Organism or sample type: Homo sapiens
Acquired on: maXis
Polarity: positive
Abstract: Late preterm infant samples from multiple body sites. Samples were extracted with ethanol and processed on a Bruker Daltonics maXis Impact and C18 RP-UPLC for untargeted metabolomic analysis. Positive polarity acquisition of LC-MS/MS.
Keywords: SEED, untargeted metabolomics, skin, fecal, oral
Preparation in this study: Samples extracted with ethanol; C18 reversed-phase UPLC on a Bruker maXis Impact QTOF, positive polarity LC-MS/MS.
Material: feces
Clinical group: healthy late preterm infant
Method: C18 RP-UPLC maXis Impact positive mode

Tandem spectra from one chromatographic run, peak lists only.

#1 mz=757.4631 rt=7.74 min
       mass  norm. int.
    89.0598           5
   133.0848           8
   144.0758           2
   166.0891           2
   177.1110           4
   307.2605          35
   308.2639           8
   754.4505           3
   754.9556           2
   757.4603         100

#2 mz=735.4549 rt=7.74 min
       mass  norm. int.
    89.0598           4
   133.0844           7
   144.0760           2
   177.1102           3
   270.3138           3
   307.2604          38
   308.2636           9
   732.4359           3
   732.9410           2
   735.4467         100

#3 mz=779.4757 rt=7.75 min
       mass  norm. int.
    89.0596           4
   133.0846           8
   144.0760           2
   177.1103           4
   270.3133           5
   307.2603          38
   308.2631           9
   776.4628           3
   776.9719           3
   779.4727         100

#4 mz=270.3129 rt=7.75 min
       mass  norm. int.
    71.0863           9
    83.0857           7
    85.1014          10
    93.0710           6
    95.0858           6
   107.0863           9
   135.1140          10
   149.1305           7
   229.2130           7
   270.3127         100

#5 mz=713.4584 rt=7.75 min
       mass  norm. int.
    89.0596          11
    95.0851           4
   133.0848          20
   144.0759           5
   177.1104          12
   307.2604         100
   308.2637          23
   710.4240           9
   710.9263           6
   711.4329           4

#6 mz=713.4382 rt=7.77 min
       mass  norm. int.
    89.0599           4
   133.0854           7
   144.0764           2
   177.1110           4
   307.2609          37
   308.2652           8
   710.4256           3
   710.9288           3
   711.4321           2
   713.4355         100

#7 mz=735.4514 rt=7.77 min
       mass  norm. int.
    89.0597           4
   133.0853           7
   177.1109           4
   270.3135           7
   283.2614           3
   307.2612          36
   308.2650           8
   732.4382           3
   732.9426           2
   735.4484         100

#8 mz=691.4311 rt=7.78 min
       mass  norm. int.
    89.0602           4
   133.0849           6
   144.0765           2
   177.1107           3
   270.3134           7
   307.2612          33
   308.2644           8
   688.4118           3
   688.9153           3
   691.4225         100

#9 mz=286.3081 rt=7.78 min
       mass  norm. int.
    71.0850          10
    85.1008          14
   107.0860           9
   109.1003           6
   121.1008           9
   135.1171           6
   149.1335           5
   219.2074           7
   286.3069         100

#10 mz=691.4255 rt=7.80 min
       mass  norm. int.
    89.0596           5
   133.0855           6
   177.1115           4
   270.3138           5
   283.2617          17
   284.2658           3
   307.2611          35
   308.2640           6
   688.4129           4
   691.4227         100

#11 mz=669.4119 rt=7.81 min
       mass  norm. int.
    89.0609           7
   133.0853          12
   144.0769           3
   177.1110           5
   283.2611           6
   307.2609          38
   308.2645           8
   666.3984           5
   666.9031           4
   669.4099         100

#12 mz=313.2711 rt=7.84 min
       mass  norm. int.
    71.0867           8
    81.0703          15
    83.0864          14
    85.1017          17
    95.0850          38
   105.0331          25
   109.1004          16
   149.0584          64
   257.2450          25
   313.2716         100

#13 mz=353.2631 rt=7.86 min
       mass  norm. int.
    99.0206          41
   112.0282          95
   131.0000          70
   149.0103          79
   167.0212          64
   223.0467          52
   313.2017          66
   331.2117         100
   332.2155          71
   353.2646          80

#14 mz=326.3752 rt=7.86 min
       mass  norm. int.
   184.2045           2
   186.2198          19
   187.2222           2
   326.3755         100

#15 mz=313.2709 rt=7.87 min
       mass  norm. int.
    71.0869          13
    81.0700          21
    83.0862          12
    85.1018          22
    95.0853          49
   105.0334          16
   109.1005          21
   149.0583          44
   257.2442          22
   313.2701         100

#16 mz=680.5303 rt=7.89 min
       mass  norm. int.
   112.0275           5
   231.1406          16
   350.2550          32
   350.7565          15
   351.2572           4
   353.2631         100
   354.2668          16
   677.4756           6

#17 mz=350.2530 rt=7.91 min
       mass  norm. int.
    93.0199          16
   112.0264          57
   121.0326          11
   130.9994          50
   149.0092          77
   167.0189          49
   223.0456          57
   313.2012          26
   331.2097         100
   332.2122          19

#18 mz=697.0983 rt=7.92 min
       mass  norm. int.
    87.0428           3
    89.0585          13
   102.0661           4
   124.0781           5
   133.0828          22
   144.0738           6
   146.0908           3
   177.1078          10
   309.2717         100
   310.2747          21

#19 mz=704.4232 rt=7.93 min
       mass  norm. int.
    89.0587          13
   133.0831          21
   144.0735           7
   166.0860           6
   177.1078          11
   309.2715         100
   310.2751          22
   702.0718           6
   702.4071           7
   704.4131          76

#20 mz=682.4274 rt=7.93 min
       mass  norm. int.
    89.0585          11
   102.0660           5
   133.0827          19
   177.1079           9
   309.2716          87
   310.2751          19
   350.2499          24
   350.7521          10
   353.2579         100
   354.2615          20

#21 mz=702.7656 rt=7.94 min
       mass  norm. int.
    89.0588          13
   133.0829          24
   144.0740           8
   166.0863           7
   177.1079          13
   184.0687           4
   188.0988           5
   309.2714         100
   310.2743          26
   349.1748           5

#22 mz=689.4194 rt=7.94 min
       mass  norm. int.
    89.0583          15
   102.0667           5
   133.0830          22
   144.0736           7
   177.1073          12
   309.2718         100
   310.2750          22
   313.2672           9
   354.2627           6
   355.2640           6

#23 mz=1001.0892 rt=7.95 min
       mass  norm. int.
    89.0575           7
   133.0817          14
   166.0848           4
   177.1062           8
   309.2685          62
   310.2722          14
   998.1069           9
   998.6096          13
   999.1127           8
  1001.0878         100

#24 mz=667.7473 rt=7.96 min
       mass  norm. int.
    89.0574          13
   102.0654           5
   124.0771           7
   133.0817          22
   146.0898           4
   177.1066           9
   309.2684         100
   310.2725          22

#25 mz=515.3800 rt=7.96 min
       mass  norm. int.
   112.0250          18
   149.0075          17
   223.0413          28
   231.1348          57
   313.1945          19
   331.2054          49
   350.2468         100
   350.7486          49
   387.2293          35
   515.3756          26

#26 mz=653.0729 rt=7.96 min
       mass  norm. int.
    87.0416           3
    89.0579          15
   102.0652           7
   124.0771           7
   133.0815          25
   146.0888           4
   155.0937           3
   177.1063           8
   309.2687         100
   310.2720          24

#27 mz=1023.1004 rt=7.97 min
       mass  norm. int.
    89.0576           8
   133.0814          18
   166.0848           6
   177.1059          11
   309.2686          85
   310.2721          20
  1020.1195          10
  1020.6205          15
  1021.1237           9
  1023.0992         100

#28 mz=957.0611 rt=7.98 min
       mass  norm. int.
    89.0571           5
   133.0808          11
   144.0716           3
   177.1051           6
   309.2666          57
   310.2700          13
   954.0762           7
   954.5787          10
   955.0818           5
   957.0569         100

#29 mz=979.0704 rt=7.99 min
       mass  norm. int.
    89.0571           6
   133.0807          13
   166.0836           5
   177.1045           6
   309.2663          62
   310.2701          14
   976.0878           6
   976.5914           9
   977.0936           5
   979.0690         100

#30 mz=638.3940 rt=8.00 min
       mass  norm. int.
    73.0274           3
    89.0571          15
   102.0638           5
   124.0762           6
   133.0807          21
   146.0879           3
   177.1048           9
   309.2667         100
   310.2701          22

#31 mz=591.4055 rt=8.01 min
       mass  norm. int.
   309.2680          10
   411.3482         100
   412.3513          32
   413.3549           5
   429.3585           4

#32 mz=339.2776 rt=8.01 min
       mass  norm. int.
    83.0837          30
    93.0677          18
    95.0828          31
    97.0977          17
   107.0822          18
   109.0978          19
   121.0965          25
   135.1120          29
   149.1268          18
   339.2778         100

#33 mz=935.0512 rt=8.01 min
       mass  norm. int.
    89.0574           5
   133.0815          11
   144.0726           3
   177.1060           5
   309.2681          55
   310.2719          14
   932.0668           6
   932.5690           8
   933.0709           4
   935.0494         100

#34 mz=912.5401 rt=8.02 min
       mass  norm. int.
    89.0574           5
   133.0814          11
   144.0723           3
   166.0843           3
   177.1054           5
   309.2679          55
   310.2712          12
   910.0552           8
   910.5578           7
   912.5342         100

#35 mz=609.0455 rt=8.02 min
       mass  norm. int.
    89.0577          15
   102.0646           5
   124.0770           6
   133.0814          24
   177.1054          10
   309.2679         100
   310.2712          22
   393.1988           3

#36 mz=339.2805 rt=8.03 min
       mass  norm. int.
    81.0688          28
    83.0845          40
    93.0677          28
    95.0838          42
    97.0994          26
   107.0830          28
   109.0985          25
   121.0980          43
   135.1133          43
   339.2801         100

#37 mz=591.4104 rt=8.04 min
       mass  norm. int.
    89.0583           3
   133.0823           4
   309.2711          18
   310.2750           3
   411.3521         100
   412.3554          32
   413.3582           4
   429.3619           4
   589.4146           3

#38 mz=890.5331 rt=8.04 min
       mass  norm. int.
    89.0585           5
   133.0824           9
   144.0735           3
   166.0861           3
   177.1073           5
   309.2706          55
   310.2742          13
   888.0487           7
   888.5525           6
   890.5304         100

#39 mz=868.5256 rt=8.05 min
       mass  norm. int.
    89.0584           4
   133.0827           9
   144.0739           3
   166.0861           3
   177.1074           5
   309.2710          51
   310.2740          12
   866.0348           7
   866.5397           5
   868.5179         100

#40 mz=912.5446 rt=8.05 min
       mass  norm. int.
    89.0582           4
   133.0820          10
   144.0736           4
   166.0860           3
   177.1077           5
   309.2710          54
   310.2744          13
   910.0623           7
   910.5659           6
   912.5433         100

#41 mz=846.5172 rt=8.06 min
       mass  norm. int.
    89.0592           4
   133.0839           8
   144.0749           3
   166.0877           2
   177.1095           4
   309.2741          48
   310.2773          11
   844.0305           5
   844.5339           4
   846.5142         100

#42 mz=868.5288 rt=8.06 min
       mass  norm. int.
    89.0591           4
   133.0841           8
   144.0754           3
   166.0882           2
   177.1093           4
   309.2742          48
   310.2773          11
   866.0444           5
   866.5479           4
   868.5271         100

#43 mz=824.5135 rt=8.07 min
       mass  norm. int.
    89.0591           5
   133.0840          10
   144.0750           2
   166.0883           2
   177.1089           5
   309.2743          64
   310.2777          15
   822.0186           4
   822.5203           3
   824.5012         100

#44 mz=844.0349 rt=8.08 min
       mass  norm. int.
    89.0594           8
   133.0840          18
   144.0749           3
   177.1095           9
   221.1347           3
   309.2741         100
   310.2773          22
   353.2995           3
   844.0352           5

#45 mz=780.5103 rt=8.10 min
       mass  norm. int.
    89.0601           9
   133.0853          17
   177.1110           8
   309.2770         100
   310.2805          22
   311.2826           3

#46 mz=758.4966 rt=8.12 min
       mass  norm. int.
    89.0606           8
   133.0859          15
   144.0770           4
   177.1119           7
   309.2784         100
   310.2818          22

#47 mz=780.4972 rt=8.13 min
       mass  norm. int.
    89.0604           6
   133.0858          13
   144.0774           4
   166.0903           3
   177.1117           6
   309.2784          84
   310.2821          19
   311.2846           3
   780.4866         100

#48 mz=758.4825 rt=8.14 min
       mass  norm. int.
    89.0613           5
   133.0867           9
   144.0777           3
   166.0917           2
   177.1129           4
   309.2803          70
   310.2837          16
   758.4782         100

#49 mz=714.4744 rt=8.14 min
       mass  norm. int.
    89.0610           7
   133.0866          13
   177.1126           6
   265.2538           6
   309.2805         100
   310.2838          22
   339.2923           3

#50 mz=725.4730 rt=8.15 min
       mass  norm. int.
    89.0611           8
   133.0870          15
   144.0779           4
   177.1129           8
   309.2805         100
   310.2834          22
   722.4413           5
   722.9400           4

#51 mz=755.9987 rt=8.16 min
       mass  norm. int.
    89.0612           8
   133.0865          15
   144.0775           4
   177.1130           7
   184.0743           3
   309.2802         100
   310.2839          22
   339.2912           4
   340.2946           3

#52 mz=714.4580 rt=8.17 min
       mass  norm. int.
    89.0617           5
   133.0877           6
   144.0788           2
   166.0923           2
   177.1138           3
   265.2551           2
   309.2826          52
   310.2854          12
   393.2140           2
   714.4565         100

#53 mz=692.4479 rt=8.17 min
       mass  norm. int.
    89.0616           3
   133.0878           6
   144.0787           2
   166.0924           2
   177.1144           3
   309.2824          52
   310.2859          11
   337.1077           9
   338.1126           2
   692.4426         100

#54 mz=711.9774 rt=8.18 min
       mass  norm. int.
    89.0620           7
   133.0873          13
   144.0790           5
   166.0912           3
   177.1145           6
   309.2822         100
   310.2859          21
   353.2707           5
   379.2865          12

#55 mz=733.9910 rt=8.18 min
       mass  norm. int.
    89.0618           4
   133.0879           8
   177.1143           4
   309.2824          53
   310.2859          13
   376.2785           7
   376.7803           3
   379.2867         100
   380.2899          20

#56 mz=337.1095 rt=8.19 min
       mass  norm. int.
    81.0705           7
    83.0879           6
    97.1029           9
   107.0851           6
   121.1033           6
   135.1193           5
   149.1336           4
   174.9904           5
   335.1834           6
   337.1105         100

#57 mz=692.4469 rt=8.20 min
       mass  norm. int.
    89.0614           4
   133.0876           6
   144.0791           2
   166.0927           2
   177.1146           3
   309.2834          54
   310.2869          12
   311.2896           2
   337.1098          10
   692.4453         100

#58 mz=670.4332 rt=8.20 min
       mass  norm. int.
    89.0622           3
   133.0882           6
   144.0788           2
   177.1145           2
   309.2832          47
   310.2863          11
   311.2911           2
   349.1898           2
   667.4213           2
   670.4315         100

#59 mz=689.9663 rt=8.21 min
       mass  norm. int.
    89.0623           7
   133.0880          14
   144.0795           5
   166.0931           4
   177.1142           7
   309.2836         100
   310.2870          21
   311.2891           3
   337.1103           9

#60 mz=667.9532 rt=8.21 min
       mass  norm. int.
    89.0622           8
   133.0882          13
   144.0792           4
   177.1144           6
   309.2837         100
   310.2873          21

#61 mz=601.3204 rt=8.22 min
       mass  norm. int.
   179.0702          11
   259.0375          13
   315.1009          34
   316.1036           5
   471.1823           9
   499.2502          10
   501.2647           5
   527.2454          16
   545.2560          16
   601.3201         100

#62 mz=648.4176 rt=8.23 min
       mass  norm. int.
    89.0620           5
   133.0885           5
   144.0783           2
   177.1143           3
   309.2825          50
   310.2863          13
   337.1088          27
   338.1108           3
   645.4073           4
   648.4164         100

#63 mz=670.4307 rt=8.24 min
       mass  norm. int.
    89.0629           4
   133.0871           6
   166.0928           2
   177.1151           4
   309.2831          51
   310.2859          10
   311.2916           3
   369.1883           5
   613.2769           3
   670.4305         100

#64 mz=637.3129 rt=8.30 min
       mass  norm. int.
   147.1181           8
   337.0269          28
   393.0904          37
   394.0932           6
   525.1857          33
   526.1891           9
   581.2493         100
   582.2529          32
   583.2557           6
   637.3126          36

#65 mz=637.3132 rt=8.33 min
       mass  norm. int.
   147.1179           8
   337.0272          30
   393.0903          39
   469.1222           6
   525.1862          33
   526.1888          10
   581.2498         100
   582.2527          33
   583.2563           6
   637.3135          36

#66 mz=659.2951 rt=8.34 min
       mass  norm. int.
   133.0870           4
   309.2820           3
   335.2973           5
   337.1101          16
   338.1147           3
   339.2892           3
   347.2584           7
   656.4581           3
   657.4631          14
   659.2948         100

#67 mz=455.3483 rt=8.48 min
       mass  norm. int.
   109.1031          15
   121.1027          27
   149.1333          32
   187.1494          16
   191.1435          17
   255.2132          18
   435.3303          27
   437.3450         100
   438.3499          21
   453.3385          44

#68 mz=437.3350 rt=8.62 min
       mass  norm. int.
    95.0864          16
   123.1176          14
   173.1337          15
   311.2744          46
   312.2800          17
   324.2843          19
   420.3874          27
   423.3283          18
   435.3279          15
   437.3287         100

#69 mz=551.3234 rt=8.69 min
       mass  norm. int.
   421.1871           4
   449.2532           7
   451.2697           6
   477.2516           5
   478.2560           3
   479.2602           3
   495.2575           7
   549.3057           5
   549.3792          25
   551.3248         100

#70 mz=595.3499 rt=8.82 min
       mass  norm. int.
   261.1323           1
   465.2139           4
   483.2298           1
   493.2815           1
   537.2738           1
   539.2859          10
   540.2912           3
   593.3344           5
   593.4127           2
   595.3496         100

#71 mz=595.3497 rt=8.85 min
       mass  norm. int.
   463.1985           3
   481.2080           6
   483.2167           2
   537.2725          16
   538.2764           3
   539.2861          10
   540.2900           3
   593.3342          67
   593.4072           5
   595.3503         100

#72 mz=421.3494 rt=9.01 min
       mass  norm. int.
    95.0861          31
   109.1017          45
   119.0855          29
   133.1026          34
   135.1172          43
   152.9952          43
   180.9898         100
   215.1778          31
   269.2266          29
   421.3502          72

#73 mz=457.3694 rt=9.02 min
       mass  norm. int.
    95.0870          31
   109.1007          16
   137.1323          30
   175.1480          16
   243.2112          31
   301.2155          22
   411.3625          60
   412.3661          15
   439.3586         100
   440.3620          35

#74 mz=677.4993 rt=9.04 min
       mass  norm. int.
    87.0446          46
   108.0869          76
   115.0765          55
   117.0914          69
   157.1225          53
   175.1322          72
   233.1745          48
   337.1055          75
   365.1374         100
   675.4483          50

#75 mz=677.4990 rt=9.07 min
       mass  norm. int.
    87.0443          39
   108.0866          47
   115.0759          39
   117.0914          73
   157.1232          35
   175.1341          31
   337.1042          81
   337.3129          35
   365.1371         100
   675.4504          39

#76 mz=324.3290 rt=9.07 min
       mass  norm. int.
    72.0468           3
    83.0871           3
    95.0875           5
   109.1018           3
   149.1307           3
   306.3144          16
   307.3208           3
   322.3134           7
   322.3461           4
   324.3271         100

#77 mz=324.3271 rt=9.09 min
       mass  norm. int.
    85.1032           2
    95.0874           5
   107.0857           3
   145.1013           2
   306.3176          17
   307.3185           4
   322.2796           4
   322.3123           8
   322.3415           6
   324.3266         100

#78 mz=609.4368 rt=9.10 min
       mass  norm. int.
   133.0875           2
   170.1191           2
   223.0657           3
   261.1317           2
   299.0632           4
   355.0695           7
   606.4421           3
   607.3527           2
   607.4219           9
   609.4371         100

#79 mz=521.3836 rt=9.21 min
       mass  norm. int.
    81.0711           3
    95.0866           3
   143.1087           5
   145.1027           3
   147.1161           3
   265.1460           3
   277.2182           4
   519.3129          50
   519.3655          29
   521.3827         100

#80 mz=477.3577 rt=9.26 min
       mass  norm. int.
    91.0509           1
   143.1074           2
   147.1175           1
   195.0905           2
   254.2848           3
   362.1978           2
   363.1962           2
   460.4164           1
   475.3497           1
   477.3582         100

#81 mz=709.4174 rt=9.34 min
       mass  norm. int.
   365.1378           6
   577.2666           3
   579.2814           3
   651.3417           8
   653.3532           8
   706.4936           2
   707.4019          69
   707.4830           5
   709.4175         100

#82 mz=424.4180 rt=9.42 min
       mass  norm. int.
    95.0871           9
   133.1025           8
   135.1171          10
   159.1173           9
   175.1125          14
   180.9895          16
   308.3324         100
   309.3365          23
   411.3631          16
   424.4176          11

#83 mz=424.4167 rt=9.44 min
       mass  norm. int.
   107.0859          14
   133.1020          14
   147.1167          15
   159.1172          12
   175.1112          18
   180.9899          32
   308.3322         100
   309.3354          22
   393.3560          14
   411.3616          27

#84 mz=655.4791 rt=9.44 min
       mass  norm. int.
   310.2863           3
   313.2800           1
   337.1051           7
   338.1078           6
   339.1093           2
   401.2299           1
   423.3654           4
   652.4531           3
   653.4753           4
   655.4800         100

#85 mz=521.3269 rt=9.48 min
       mass  norm. int.
   283.2615           4
   399.1881           4
   429.3740           3
   466.3438           5
   466.8381           3
   467.3387           3
   487.4191           3
   518.3958           7
   519.4018          20
   521.3267         100

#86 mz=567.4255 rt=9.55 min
       mass  norm. int.
   282.2802           8
   283.2838           2
   299.3068           3
   300.2933           2
   310.3106          10
   311.3149           2
   327.3381           3
   564.4265           2
   565.4160           5
   567.4258         100

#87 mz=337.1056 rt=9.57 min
       mass  norm. int.
    71.0851          11
    81.0717          44
    83.0867          15
    85.1028          43
    95.0860          55
   109.1023          39
   123.1174          17
   137.1316          12
   335.1804          13
   337.1056         100

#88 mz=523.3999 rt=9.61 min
       mass  norm. int.
    81.0731           2
   135.1152           2
   184.0737           1
   319.2231           3
   320.2271           4
   439.3619           1
   483.3391           1
   520.4062          11
   521.3994           9
   523.3985         100

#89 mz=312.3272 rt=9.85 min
       mass  norm. int.
    69.0697           6
    70.0688           5
    95.0514           7
    95.0876           7
    97.1019           5
   105.0348          35
   149.0599         100
   294.3168           7
   312.3268          78

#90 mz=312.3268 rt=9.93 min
       mass  norm. int.
    77.0407           3
    83.0868           3
    97.1018           7
   105.0344          29
   149.0595          43
   149.0957           4
   294.3160           9
   310.2596           6
   312.3273         100

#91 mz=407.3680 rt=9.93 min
       mass  norm. int.
    95.0870          52
   109.1016          37
   121.1010          58
   133.1012          44
   137.1331          37
   147.1176          69
   161.1333          57
   203.1798         100
   269.2280          40
   407.3662          65

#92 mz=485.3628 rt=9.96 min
       mass  norm. int.
    95.0874           8
   200.2020          32
   201.0888          72
   202.0887           8
   266.2859          32
   284.2949          45
   466.4634          40
   467.4678          17
   468.4531           8
   485.3604         100

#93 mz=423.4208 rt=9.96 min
       mass  norm. int.
    96.0453          41
   109.1031          24
   135.1169          25
   152.9946          46
   162.9788          27
   170.1179          31
   180.9898         100
   324.3286          30
   348.3258          40
   421.3502          29

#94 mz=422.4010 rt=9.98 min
       mass  norm. int.
    96.0444          36
   152.9958          35
   162.9797          27
   170.1178          25
   180.9905          83
   306.3162          26
   324.3263          71
   348.3264          52
   405.3977          26
   422.4005         100

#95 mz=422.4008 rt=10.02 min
       mass  norm. int.
    95.0873          19
   134.9834          17
   152.9960          45
   162.9783          36
   170.1176          18
   180.9906         100
   199.0006          18
   324.3287          31
   348.3248          24
   422.3986          40

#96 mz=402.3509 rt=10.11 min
       mass  norm. int.
   136.0518          39
   137.0596         100
   138.0673          41
   149.0962           6
   150.0685          18
   163.0763          13
   177.0914          83
   178.0954           9
   400.3587           6
   402.3512          58

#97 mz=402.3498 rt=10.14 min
       mass  norm. int.
   136.0525          35
   137.0599         100
   138.0675          48
   149.0600           6
   150.0678          16
   150.0922           7
   163.0749          11
   177.0909          78
   178.0957          10
   402.3491          54

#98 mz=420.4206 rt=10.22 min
       mass  norm. int.
   109.1006          12
   152.9943          21
   153.0550          86
   162.9785          29
   180.9908          73
   336.3237          27
   352.3587          13
   362.3802          12
   364.3553          19
   420.4207         100

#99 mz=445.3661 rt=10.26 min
       mass  norm. int.
    95.0869           5
   135.1156           6
   139.0760           8
   165.0920           8
   179.0675           7
   203.1030           6
   217.1215           4
   315.0954           5
   389.1723           6
   443.3358         100

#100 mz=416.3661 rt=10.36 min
       mass  norm. int.
   123.0809           3
   150.0679          23
   151.0756         100
   152.0808          16
   164.0831           3
   177.0909           5
   191.1068          19
   416.3662          30
